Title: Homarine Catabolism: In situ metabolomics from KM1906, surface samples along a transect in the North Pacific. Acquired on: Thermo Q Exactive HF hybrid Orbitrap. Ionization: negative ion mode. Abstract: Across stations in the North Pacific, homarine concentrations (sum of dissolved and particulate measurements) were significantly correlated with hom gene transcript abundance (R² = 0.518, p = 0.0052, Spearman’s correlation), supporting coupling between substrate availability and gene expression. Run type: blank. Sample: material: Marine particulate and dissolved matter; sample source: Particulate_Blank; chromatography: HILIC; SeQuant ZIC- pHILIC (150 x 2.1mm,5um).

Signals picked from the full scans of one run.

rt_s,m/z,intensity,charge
437,114.935,1.2e5,-
438,178.996,8.7e4,-
438,326.188,4.7e4,-
439,135.035,7.7e4,-
439,210.059,4.2e5,-
439,93.033,3.7e5,-
439,61.001,1.9e5,-
439,152.970,8.4e4,-
439,283.638,8.0e4,-
439,72.992,7.1e4,-
440,408.839,1.5e5,-
440,82.029,1.3e5,-
440,93.018,1.1e5,-
440,95.024,6.9e4,-
440,112.998,6.5e4,-
441,334.856,1.3e5,-
441,260.730,7.6e4,-
441,151.039,4.9e4,-
442,82.040,2.1e5,-
442,410.837,1.6e5,-
442,65.013,1.5e5,-
442,81.045,1.2e5,-
442,107.024,9.2e4,-
443,123.957,5.4e4,-
444,146.024,5.8e4,-
447,212.235,2.2e5,-
447,105.045,1.3e5,-
447,171.067,1.1e5,-
447,118.040,1.1e5,-
447,136.051,1.0e5,-
447,96.008,8.0e4,-
448,132.056,3.0e5,-
448,123.055,1.2e5,-
449,68.013,1.8e5,-
449,212.132,1.5e5,-
449,92.024,1.4e5,-
449,121.051,8.9e4,-
449,95.024,8.4e4,-
449,114.019,7.3e4,-
449,163.061,6.6e4,-
449,358.874,1.4e5,-
449,78.881,1.4e5,-
449,312.851,1.1e5,-
449,360.872,7.2e4,-
450,143.107,3.1e5,-
450,122.084,1.1e5,-
450,176.904,1.0e5,-
451,61.998,1.7e5,-
452,212.240,1.9e5,-
453,211.912,3.5e5,-
453,80.955,9.6e4,-
453,207.898,9.5e4,-
453,63.961,6.0e4,-
454,61.017,4.5e5,-
454,80.953,1.5e5,-
454,78.954,1.4e5,-
454,93.044,8.3e4,-
455,314.849,1.3e5,-
455,206.163,9.0e4,-
456,310.675,7.3e4,-
457,92.049,2.3e5,-
458,356.875,1.6e5,-
458,220.894,1.4e5,-
459,233.932,2.1e5,-
459,203.903,1.3e5,-
459,434.835,1.2e5,-
459,179.844,6.6e4,-
460,231.934,1.1e5,-
460,296.689,9.1e4,-
460,118.040,6.5e4,-
461,73.028,3.6e5,-
461,281.248,1.1e5,-
461,136.908,5.6e4,-
462,61.001,3.5e5,-
462,75.008,2.8e5,-
462,169.098,6.2e4,-
463,216.898,1.9e5,-
464,129.091,1.8e5,-
464,148.112,1.2e5,-
466,63.999,1.3e5,-
466,242.176,9.6e4,-
467,80.903,1.5e5,-
467,200.822,1.3e5,-
467,227.201,1.2e5,-
469,80.929,2.0e5,-
469,78.930,1.8e5,-
469,301.889,1.6e5,-
470,293.176,1.1e5,-
471,145.051,4.2e5,-
471,91.029,3.9e5,-
471,92.024,2.9e5,-
471,148.051,2.9e5,-
471,82.040,2.5e5,-
471,134.035,2.4e5,-
471,86.023,1.6e5,-
471,222.764,1.2e5,-
471,179.844,1.2e5,-
471,137.035,8.9e4,-
471,303.681,2.2e5,-
472,84.008,1.2e5,-
472,114.935,1.2e5,-
472,292.005,1.1e5,-
472,298.686,9.9e4,-
473,78.881,3.1e5,-
473,303.887,1.6e5,-
473,169.849,1.1e5,-
473,157.011,9.9e4,-
474,80.877,3.6e5,-
474,78.954,2.5e5,-
474,227.063,1.8e5,-
474,301.683,1.6e5,-
474,81.104,9.9e4,-
475,436.833,1.7e5,-
475,168.049,1.2e5,-
475,141.922,1.1e5,-
475,124.032,8.9e4,-
476,91.029,3.1e5,-
476,65.013,2.6e5,-
476,68.013,2.3e5,-
476,61.998,2.0e5,-
476,115.039,1.4e5,-
477,331.861,2.2e5,-
477,357.859,1.2e5,-
477,473.283,1.0e5,-
478,374.869,4.6e5,-
478,376.866,4.5e5,-
478,333.859,2.0e5,-
478,224.763,1.4e5,-
478,373.872,1.3e5,-
478,124.012,9.3e4,-
479,98.024,1.3e5,-
479,167.851,7.3e4,-
480,80.953,3.2e5,-
480,212.236,2.0e5,-
480,80.902,1.8e5,-
480,408.839,1.3e5,-
480,434.835,1.3e5,-
481,92.024,2.1e5,-
481,105.045,1.6e5,-
481,81.045,1.6e5,-
481,207.899,9.7e4,-
481,375.869,2.2e5,-
481,78.904,1.3e5,-
482,268.732,3.4e5,-
482,61.115,2.0e5,-
482,212.876,1.5e5,-
482,81.104,1.2e5,-
483,227.065,1.4e5,-
483,154.087,9.5e4,-
484,141.000,2.3e5,-
484,312.851,8.9e4,-
485,227.201,1.4e5,-
485,171.138,1.3e5,-
485,114.935,9.6e4,-
486,334.856,1.4e5,-
486,355.862,1.2e5,-
486,377.866,1.1e5,-
487,177.869,1.5e5,-
487,305.680,1.5e5,-
488,308.676,2.6e5,-
488,296.688,1.2e5,-
488,93.044,1.0e5,-
488,124.035,7.8e4,-
489,141.000,2.6e5,-
490,300.684,2.4e5,-
490,212.017,1.6e5,-
490,138.906,8.7e4,-
490,141.922,8.2e4,-
491,134.960,2.6e5,-
491,408.839,1.3e5,-
491,169.849,9.4e4,-
492,140.965,1.3e5,-
492,280.714,1.2e5,-
492,168.049,1.1e5,-
492,120.056,3.1e5,-
492,131.035,2.7e5,-
492,157.051,2.3e5,-
492,121.051,1.6e5,-
492,148.112,1.1e5,-
494,76.990,2.8e5,-
494,100.984,2.3e5,-
494,86.024,1.5e5,-
494,298.686,9.8e4,-
494,281.249,9.6e4,-
494,117.018,9.2e4,-
495,61.115,1.5e5,-
495,212.876,1.3e5,-
495,325.184,1.2e5,-
495,356.778,9.9e4,-
495,136.908,8.1e4,-
495,310.675,6.7e4,-
496,267.735,2.7e5,-
496,75.993,2.6e5,-
496,165.018,1.1e5,-
496,84.008,1.0e5,-
497,336.327,1.1e5,-
498,410.837,1.5e5,-
499,91.029,4.1e5,-
499,65.013,3.0e5,-
499,141.000,2.4e5,-
499,82.040,2.1e5,-
499,111.055,1.2e5,-
499,80.011,9.2e4,-
500,61.000,3.1e5,-
500,96.008,7.7e4,-
501,68.013,2.0e5,-
501,82.029,1.8e5,-
501,80.929,1.5e5,-
501,65.997,1.2e5,-
501,116.949,6.1e4,-
502,92.024,2.3e5,-
502,123.055,1.6e5,-
502,312.851,1.3e5,-
502,200.822,1.1e5,-
502,206.163,8.9e4,-
503,301.889,7.7e4,-
503,227.066,1.3e5,-
503,114.935,8.8e4,-
505,145.051,2.7e5,-
505,136.012,1.6e5,-
505,163.062,1.3e5,-
505,157.051,1.1e5,-
505,154.086,9.9e4,-
506,256.886,9.9e4,-
506,116.927,9.6e4,-
506,471.944,6.0e4,-
507,253.884,4.3e5,-
507,61.998,1.8e5,-
508,105.045,1.7e5,-
508,232.965,1.5e5,-
508,132.983,1.5e5,-
508,124.121,1.5e5,-
508,234.963,1.1e5,-
508,150.041,1.1e5,-
508,150.066,9.5e4,-
508,144.056,8.2e4,-
509,227.062,1.2e5,-
509,168.049,1.1e5,-
509,543.767,8.1e4,-
510,120.056,2.0e5,-
510,130.040,1.8e5,-
510,265.922,1.5e5,-
510,211.277,1.3e5,-
510,61.115,1.2e5,-
510,212.876,1.0e5,-
510,80.902,9.5e4,-
510,107.043,9.2e4,-
510,263.924,9.1e4,-
510,175.061,7.5e4,-
510,124.018,6.7e4,-
511,296.689,1.2e5,-
511,256.735,1.1e5,-
512,260.731,2.5e5,-
512,115.039,1.2e5,-
513,61.001,2.5e5,-
513,356.875,2.0e5,-
513,78.881,1.5e5,-
513,231.934,1.4e5,-
513,207.898,1.2e5,-
513,256.879,3.0e5,-
513,258.733,2.3e5,-
513,358.874,1.9e5,-
513,203.903,1.5e5,-
513,314.849,1.4e5,-
513,235.930,9.9e4,-
513,148.112,8.0e4,-
513,267.920,7.0e4,-
514,262.729,1.4e5,-
514,354.878,7.9e4,-
515,216.898,2.5e5,-
515,78.966,1.7e5,-
515,174.906,1.5e5,-
515,228.070,1.1e5,-
516,218.896,4.3e5,-
516,336.899,7.6e4,-
517,165.019,9.5e4,-
517,157.011,7.4e4,-
518,220.894,2.3e5,-
518,276.851,1.2e5,-
518,80.955,8.0e4,-
518,137.035,7.3e4,-
519,162.840,3.8e5,-
519,214.783,2.6e5,-
519,205.900,2.5e5,-
519,233.932,2.0e5,-
519,176.904,1.9e5,-
519,135.970,1.1e5,-
519,280.714,7.0e4,-
520,61.017,4.1e5,-
520,212.235,1.6e5,-
520,78.955,1.1e5,-
520,281.249,8.6e4,-
520,245.808,7.2e4,-
520,114.935,6.3e4,-
521,65.997,1.7e5,-
521,163.062,1.3e5,-
521,178.815,1.2e5,-
521,125.035,9.6e4,-
521,212.876,9.3e4,-
521,358.775,8.4e4,-
521,138.066,7.1e4,-
522,158.844,4.4e5,-
522,201.858,3.5e5,-
522,218.778,1.5e5,-
522,435.836,8.2e4,-
523,136.891,3.9e5,-
523,199.860,2.5e5,-
523,212.785,1.3e5,-
523,434.835,1.2e5,-
523,274.854,1.1e5,-
523,152.926,6.4e4,-
523,357.859,1.8e5,-
523,179.867,8.9e4,-
523,293.176,8.0e4,-
524,65.013,1.5e5,-
524,184.927,1.2e5,-
524,110.035,1.2e5,-
524,86.024,1.1e5,-
524,98.024,1.0e5,-
524,175.871,1.0e5,-
524,154.875,1.0e5,-
524,124.019,5.3e4,-
525,61.001,2.1e5,-
525,216.780,2.0e5,-
525,156.872,1.0e5,-
525,356.778,9.9e4,-
525,93.960,8.5e4,-
525,410.837,8.3e4,-
525,180.812,6.4e4,-
526,173.842,2.9e5,-
526,182.929,2.6e5,-
526,312.828,9.2e4,-
526,256.886,5.8e4,-
527,110.925,3.8e5,-
527,159.905,3.8e5,-
527,203.855,1.6e5,-
527,212.018,8.1e4,-
527,188.903,7.3e4,-
528,356.858,3.8e5,-
528,217.791,1.6e5,-
528,377.866,1.4e5,-
528,74.961,1.3e5,-
528,227.066,1.1e5,-
528,176.817,7.5e4,-
528,212.016,7.1e4,-
529,145.051,3.2e5,-
529,131.035,2.6e5,-
529,120.056,2.5e5,-
529,232.901,2.4e5,-
529,130.040,2.4e5,-
529,157.051,1.9e5,-
529,171.067,1.9e5,-
529,159.067,1.6e5,-
529,148.051,1.6e5,-
529,105.045,1.4e5,-
529,123.055,1.2e5,-
529,147.067,1.1e5,-
529,266.881,9.5e4,-
529,82.040,9.4e4,-
529,408.839,8.1e4,-
529,93.008,7.8e4,-
529,173.082,7.4e4,-
530,355.862,1.4e5,-
530,95.975,8.3e4,-
531,230.904,4.1e5,-
531,172.829,1.8e5,-
531,135.894,1.4e5,-
531,137.891,5.6e4,-
531,292.005,5.0e4,-
532,187.061,5.4e4,-
533,373.872,1.5e5,-
533,378.863,9.7e4,-
534,214.081,3.4e5,-
534,108.936,1.7e5,-
534,177.869,1.5e5,-
534,110.933,7.7e4,-
534,132.867,1.9e5,-
534,180.830,7.6e4,-
535,168.835,2.2e5,-
535,61.017,1.3e5,-
535,78.881,6.1e4,-
536,136.862,7.9e4,-
536,188.903,7.6e4,-
536,107.024,7.5e4,-
536,473.283,6.8e4,-
536,390.886,6.5e4,-
536,138.066,6.2e4,-
536,122.035,5.6e4,-
536,170.996,5.5e4,-
536,124.022,5.2e4,-
537,136.876,3.2e5,-
537,126.902,2.3e5,-
537,231.904,1.3e5,-
537,123.976,5.1e4,-
538,100.984,5.6e4,-
539,196.064,1.4e5,-
539,147.067,7.5e4,-
539,169.833,6.4e4,-
539,132.899,5.1e4,-
540,224.812,7.2e4,-
